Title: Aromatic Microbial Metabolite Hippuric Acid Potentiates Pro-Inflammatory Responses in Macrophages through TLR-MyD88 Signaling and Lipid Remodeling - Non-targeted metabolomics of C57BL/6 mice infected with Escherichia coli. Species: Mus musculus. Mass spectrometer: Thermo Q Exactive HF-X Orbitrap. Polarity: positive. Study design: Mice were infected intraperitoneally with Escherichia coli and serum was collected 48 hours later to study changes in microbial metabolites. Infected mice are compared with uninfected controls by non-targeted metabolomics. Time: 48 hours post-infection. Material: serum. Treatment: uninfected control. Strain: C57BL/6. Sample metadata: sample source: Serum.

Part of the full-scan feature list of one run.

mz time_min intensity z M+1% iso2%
122.0815 17.93 6.4e6 - - -
88.0760 17.93 4.8e6 - - -
239.1395 17.93 4.4e6 - - -
178.9759 17.97 5.7e5 - - -
118.0866 17.99 5.7e6 - - -
88.0760 18.00 4.9e6 - - -
61.0400 18.00 1.7e6 - - -
212.1015 18.00 6.8e5 - - -
123.0407 18.02 1.3e6 - - -
59.0607 18.08 1.8e6 - - -
158.9611 18.18 8.1e5 - - -
239.1066 18.19 2.5e5 - - -
122.0815 18.21 6.3e6 - - -
118.0866 18.21 5.8e6 - - -
171.1133 18.21 4.9e6 - - -
61.0400 18.21 1.6e6 - - -
550.8821 18.21 8.0e5 - - -
196.0808 18.21 3.5e5 - - -
158.9865 18.21 3.4e5 - - -
374.9057 18.25 4.4e5 - - -
164.0673 18.25 4.1e5 - - -
176.9770 18.25 3.4e5 - - -
88.0760 18.27 4.5e6 - - -
280.9943 18.31 1.1e6 - - -
315.9424 18.31 2.8e5 - - -
369.9624 18.33 3.0e5 - - -
552.8457 18.35 4.4e5 - - -
550.8696 18.35 3.6e5 - - -
212.1029 18.36 4.5e5 - - -
118.0866 18.38 5.0e6 - - -
152.1285 18.38 2.6e6 - - -
176.9748 18.38 4.3e5 - - -
254.9491 18.38 3.0e5 - - -
194.0017 18.38 2.9e5 - - -
398.8759 18.42 3.6e5 - - -
122.0816 18.44 6.2e6 - - -
123.0407 18.44 1.3e6 - - -
528.9003 18.44 1.1e6 - - -
212.0899 18.44 5.9e5 - - -
239.9676 18.44 4.2e5 - - -
118.0866 18.48 5.4e6 - - -
88.0760 18.48 4.4e6 - - -
172.1337 18.48 1.9e6 - - -
91.0545 18.48 1.2e6 - - -
239.1395 18.50 4.7e6 - - -
149.0238 18.52 5.2e6 - - -
88.0760 18.61 4.5e6 - - -
123.0407 18.61 1.3e6 - - -
157.9889 18.61 3.7e5 - - -
118.0866 18.63 5.3e6 - - -
171.1133 18.63 4.9e6 - - -
213.0927 18.63 2.7e5 - - -
235.9669 18.65 1.7e6 - - -
119.0399 18.65 7.7e5 - - -
257.9782 18.65 4.7e5 - - -
393.9207 18.65 3.3e5 - - -
196.0026 18.65 2.7e5 - - -
149.0238 18.67 5.5e6 - - -
239.1396 18.67 4.9e6 - - -
172.1337 18.67 2.0e6 - - -
53.0231 18.67 7.8e5 - - -
552.8583 18.69 4.5e5 - - -
259.9670 18.72 7.7e5 - - -
158.9611 18.74 7.4e5 - - -
308.0916 18.74 3.2e5 - - -
199.9877 18.74 3.0e5 - - -
168.0693 18.74 2.6e5 - - -
376.8939 18.76 7.1e5 - - -
143.0400 18.76 5.5e5 - - -
394.8921 18.78 3.9e5 - - -
176.9764 18.78 3.0e5 - - -
122.0815 18.80 6.1e6 - - -
213.0954 18.82 4.7e5 - - -
118.0866 18.86 5.0e6 - - -
171.1133 18.86 4.7e6 - - -
214.0914 18.86 3.4e6 1 8 -
59.0607 18.86 1.5e6 - - -
239.1396 18.90 4.2e6 - - -
214.0997 18.91 5.9e5 - - -
115.9644 18.93 3.0e5 - - -
122.0816 18.97 5.8e6 - - -
156.9911 19.01 9.3e5 - - -
194.0852 19.07 5.2e6 - - -
276.9311 19.09 4.5e5 - - -
681.9517 19.09 3.2e5 - - -
198.9538 19.11 3.0e6 - - -
652.2585 19.11 2.9e5 - - -
652.4331 19.13 4.1e5 - - -
652.3893 19.13 3.0e5 - - -
276.1965 19.14 5.0e6 1 17 -
279.1598 19.16 4.8e6 1 18 -
294.2434 19.16 6.0e5 - - -
296.2590 19.16 5.0e5 - - -
212.1650 19.16 3.6e5 - - -
749.9436 19.16 3.0e5 - - -
681.8156 19.16 2.9e5 - - -
652.3457 19.16 2.8e5 - - -
682.0888 19.18 3.0e5 - - -
625.2906 19.18 2.9e5 - - -
652.3016 19.18 2.9e5 - - -
171.1133 19.20 4.2e6 - - -
242.9177 19.20 4.1e5 - - -
714.4242 19.20 3.3e5 - - -
682.0442 19.22 3.1e5 - - -
173.1178 19.22 2.9e5 - - -
280.2641 19.24 5.4e6 1 16 2
114.0918 19.24 4.1e6 - - -
234.1859 19.24 4.9e5 - - -
298.9131 19.24 2.8e5 - - -
714.3310 19.24 2.8e5 - - -
109.1016 19.26 2.8e6 1 8 -
228.1965 19.26 2.2e6 1 14 -
278.2485 19.26 1.0e6 1 18 -
263.2376 19.26 6.2e5 1 20 -
161.0966 19.26 5.4e5 - - -
107.0495 19.26 4.7e5 - - -
278.2121 19.26 3.9e5 - - -
681.8592 19.26 3.8e5 - - -
166.0868 19.26 3.7e5 - - -
220.1338 19.26 3.6e5 - - -
298.2747 19.26 3.5e5 - - -
222.1495 19.26 3.2e5 - - -
383.1414 19.26 3.2e5 - - -
200.1651 19.26 3.1e5 - - -
355.3690 19.26 2.9e5 - - -
270.2798 19.26 2.7e5 - - -
419.3164 19.28 2.7e6 1 25 4
155.1071 19.28 1.0e6 - - -
168.1388 19.28 6.7e5 - - -
191.1800 19.28 3.0e5 - - -
297.2907 19.28 2.7e5 - - -
327.0788 19.32 3.1e5 - - -
282.2798 19.34 2.9e6 1 17 -
256.2641 19.34 1.4e6 1 17 -
128.9539 19.34 1.2e6 - - -
228.2328 19.34 9.7e5 1 13 -
200.2015 19.34 5.5e5 - - -
681.9060 19.34 3.6e5 - - -
337.2605 19.36 7.6e5 1 19 -
122.0968 19.36 7.2e5 - - -
219.0480 19.36 3.2e5 - - -
236.0745 19.36 3.0e5 - - -
284.2953 19.36 2.8e5 - - -
532.4406 19.37 3.0e5 - - -
88.0760 19.43 5.3e6 - - -
64.0161 19.43 7.6e5 - - -
152.1286 19.45 3.0e6 - - -
194.0852 19.49 3.8e6 - - -
200.1076 19.49 2.7e5 - - -
194.0851 19.55 3.7e6 - - -
114.0917 19.57 4.9e6 - - -
147.0557 19.57 5.4e5 - - -
202.1807 19.61 1.5e6 - - -
263.0821 19.62 6.8e5 1 17 -
88.0760 19.66 5.0e6 - - -
171.1133 19.66 3.5e6 - - -
152.1285 19.66 3.0e6 - - -
114.0917 19.70 5.2e6 - - -
172.1336 19.72 3.2e6 - - -
85.0512 19.72 3.2e5 - - -
171.1133 19.78 3.3e6 - - -
194.0851 19.80 3.2e6 - - -
152.1285 19.80 3.1e6 - - -
168.1235 19.80 1.7e6 - - -
88.0760 19.82 4.9e6 - - -
239.1396 19.86 4.2e6 - - -
151.0969 19.89 2.8e6 - - -
88.0760 19.91 4.5e6 - - -
88.0759 19.95 4.5e6 - - -
194.0851 20.05 2.7e6 - - -
104.0709 20.07 6.1e6 - - -
114.0917 20.09 5.1e6 - - -
239.1395 20.09 4.4e6 - - -
151.0969 20.11 4.1e6 - - -
168.1235 20.11 3.0e6 - - -
327.3819 20.15 2.8e5 - - -
217.1076 20.16 2.3e6 - - -
114.0918 20.18 5.0e6 - - -
326.3786 20.20 1.2e6 - - -
239.1395 20.22 4.6e6 - - -
151.0969 20.30 5.0e6 - - -
130.1594 20.30 1.7e6 - - -
172.1337 20.32 2.3e6 - - -
104.0709 20.34 5.4e6 - - -
279.1596 20.36 2.3e6 - - -
114.0917 20.42 5.4e6 - - -
152.1285 20.44 2.7e6 - - -
172.1336 20.44 2.2e6 - - -
239.1396 20.49 5.5e6 - - -
332.3316 20.53 3.6e5 - - -
168.1235 20.57 3.5e6 - - -
239.1396 20.61 5.5e6 - - -
104.0709 20.65 5.1e6 - - -
279.1596 20.82 2.4e6 - - -
194.0851 20.84 1.7e6 - - -
195.1232 20.86 4.5e6 - - -
168.1235 20.90 3.7e6 - - -
239.1396 20.92 6.4e6 - - -
114.0917 20.98 5.5e6 - - -
168.1235 20.99 3.9e6 - - -
151.0969 21.03 6.3e6 - - -
172.1336 21.05 2.2e6 - - -
88.0760 21.09 3.7e6 - - -
194.0851 21.09 1.7e6 - - -
114.0917 21.23 5.5e6 - - -
168.1235 21.26 4.2e6 - - -
104.0709 21.30 5.8e6 - - -
195.1232 21.30 5.2e6 - - -
168.1235 21.38 4.5e6 - - -
130.1594 21.40 2.0e6 - - -
114.0917 21.42 5.5e6 - - -
172.1336 21.42 2.3e6 - - -
141.1138 21.51 2.8e6 - - -
194.0851 21.51 1.9e6 - - -
217.1076 21.53 2.7e6 - - -
228.2328 21.53 3.0e5 - - -
279.1596 21.55 2.7e6 - - -
88.0760 21.59 5.5e6 - - -
88.0760 21.69 6.0e6 - - -
168.1235 21.73 4.8e6 - - -
83.0606 21.73 1.3e6 - - -
141.1139 21.75 3.4e6 - - -
88.0760 21.76 6.5e6 - - -
151.0969 21.82 6.7e6 - - -
114.0917 21.82 5.9e6 - - -
141.1139 21.86 3.7e6 - - -
168.1235 21.88 4.5e6 - - -
130.1594 21.88 2.7e6 - - -
171.1133 21.98 4.3e6 - - -
217.1077 22.01 2.6e6 - - -
194.0851 22.01 2.4e6 - - -
172.1337 22.01 2.1e6 - - -
168.1235 22.05 4.5e6 - - -
171.1133 22.11 4.4e6 - - -
130.1595 22.11 3.1e6 - - -
141.1139 22.15 3.9e6 - - -
171.1133 22.34 4.8e6 - - -
141.1139 22.34 4.1e6 - - -
130.1595 22.34 3.5e6 - - -
152.1286 22.44 2.5e6 - - -
114.0917 22.46 5.6e6 - - -
194.0851 22.53 3.0e6 - - -
171.1133 22.59 5.0e6 - - -
279.1597 22.61 2.6e6 - - -
217.1076 22.65 2.4e6 - - -
168.1236 22.73 4.8e6 - - -
141.1139 22.73 4.4e6 - - -
114.0917 22.75 5.8e6 - - -
130.1595 22.76 4.0e6 - - -
61.0400 22.76 1.6e6 - - -
194.0852 22.88 3.2e6 - - -
194.0852 22.99 3.2e6 - - -
171.1133 23.01 5.5e6 - - -
114.0917 23.03 6.0e6 - - -
168.1236 23.09 5.2e6 - - -
194.0852 23.15 3.5e6 - - -
171.1133 23.19 5.5e6 - - -
141.1139 23.19 4.7e6 - - -
83.0606 23.19 1.4e6 - - -
114.0918 23.24 5.8e6 - - -
168.1236 23.26 5.1e6 - - -
171.1133 23.28 5.8e6 - - -
130.1595 23.28 4.5e6 - - -
141.1139 23.28 4.5e6 - - -
172.1337 23.28 2.0e6 - - -
61.0400 23.30 2.0e6 - - -
152.1285 23.34 2.5e6 - - -
168.1235 23.36 5.0e6 - - -
114.0917 23.38 5.8e6 - - -
194.0851 23.42 3.7e6 - - -
61.0400 23.44 2.0e6 - - -
141.1139 23.46 4.6e6 - - -
171.1133 23.49 5.9e6 - - -
130.1594 23.61 4.9e6 - - -
114.0917 23.63 5.9e6 - - -
168.1235 23.67 5.1e6 - - -
73.0650 23.67 1.1e6 - - -
171.1133 23.69 6.1e6 - - -
141.1139 23.70 4.6e6 - - -
194.0851 23.74 4.1e6 - - -
118.0866 23.78 2.4e6 - - -
141.1139 23.88 4.7e6 - - -
61.0400 23.88 2.1e6 - - -
114.0918 23.93 5.6e6 - - -
130.1595 23.95 5.6e6 - - -
172.1337 23.95 2.1e6 - - -
171.1133 23.97 6.4e6 - - -
168.1236 23.97 5.3e6 - - -
190.1079 23.97 2.4e6 - - -
141.1139 23.99 4.7e6 - - -
194.0852 24.05 4.4e6 - - -
168.1236 24.09 5.2e6 - - -
195.1233 24.11 5.8e6 - - -
114.0917 24.11 5.7e6 - - -
141.1139 24.11 4.8e6 - - -
194.0852 24.11 4.4e6 - - -
279.1597 24.13 2.8e6 - - -
118.0866 24.15 2.9e6 - - -
173.0814 24.22 8.7e5 - - -
217.1077 24.24 2.8e6 - - -
141.1139 24.30 4.9e6 - - -
194.0851 24.30 4.7e6 - - -
114.0917 24.32 5.9e6 - - -
168.1235 24.32 5.1e6 - - -
195.1233 24.34 5.7e6 - - -
104.1073 24.38 3.0e6 - - -
212.0991 24.38 3.9e5 - - -
172.1337 24.43 2.0e6 - - -
114.0918 24.47 6.0e6 - - -
168.1236 24.47 5.4e6 - - -
141.1139 24.47 4.8e6 - - -
118.0867 24.49 2.9e6 - - -
130.1595 24.51 6.5e6 - - -
194.0852 24.51 4.8e6 - - -
61.0400 24.51 2.1e6 - - -
130.1595 24.55 6.1e6 - - -
152.1286 24.55 2.4e6 - - -
61.0400 24.59 2.2e6 - - -
190.1080 24.61 3.0e6 - - -
118.0866 24.62 3.0e6 - - -
195.1233 24.64 5.7e6 - - -
141.1139 24.64 5.0e6 - - -
130.1595 24.68 6.5e6 - - -
88.0760 24.72 3.6e6 - - -
83.0606 24.74 1.2e6 - - -
114.0917 24.76 5.7e6 - - -
141.1139 24.76 4.9e6 - - -
194.0851 24.78 5.1e6 - - -
279.1597 24.78 2.9e6 - - -
61.0400 24.78 2.2e6 - - -
118.0866 24.82 3.1e6 - - -
114.0917 24.83 5.9e6 - - -
59.0607 24.83 1.1e6 - - -
141.1139 24.85 4.9e6 - - -
61.0400 24.87 2.1e6 - - -
130.1594 24.89 6.7e6 - - -
114.0917 24.99 5.8e6 - - -
195.1233 24.99 5.7e6 - - -
168.1235 25.01 5.3e6 - - -
194.0851 25.01 5.3e6 - - -
190.1079 25.01 3.1e6 - - -
149.1177 25.01 1.5e6 - - -
118.0866 25.10 3.2e6 - - -
190.1079 25.10 3.1e6 - - -
279.1597 25.10 2.8e6 - - -
114.0917 25.14 5.6e6 - - -
168.1236 25.16 5.2e6 - - -
194.0851 25.16 5.2e6 - - -
88.0760 25.16 3.5e6 - - -
217.1077 25.18 2.7e6 - - -
152.1286 25.20 2.4e6 - - -
104.1073 25.20 2.4e6 - - -
61.0400 25.26 2.2e6 - - -
59.0607 25.27 1.1e6 - - -
141.1139 25.29 5.2e6 - - -
168.1236 25.35 5.4e6 - - -
61.0400 25.35 2.1e6 - - -
118.0866 25.39 3.4e6 - - -
130.1595 25.41 6.4e6 - - -
194.0852 25.43 5.5e6 - - -
168.1236 25.43 5.4e6 - - -
172.1337 25.43 2.1e6 - - -
59.0608 25.47 1.3e6 - - -
141.1139 25.49 5.2e6 - - -
61.0400 25.49 2.2e6 - - -
168.1236 25.50 5.2e6 - - -
141.1139 25.58 5.1e6 - - -
152.1286 25.60 2.3e6 - - -
190.1079 25.64 3.4e6 - - -
114.0918 25.66 5.8e6 - - -
59.0608 25.66 1.1e6 - - -
130.1595 25.73 6.0e6 - - -
114.0918 25.73 5.6e6 - - -
104.1073 25.73 2.6e6 - - -
130.1594 25.83 5.9e6 - - -
168.1235 25.85 5.4e6 - - -
172.1336 25.89 1.8e6 - - -
135.1020 25.91 6.7e6 - - -
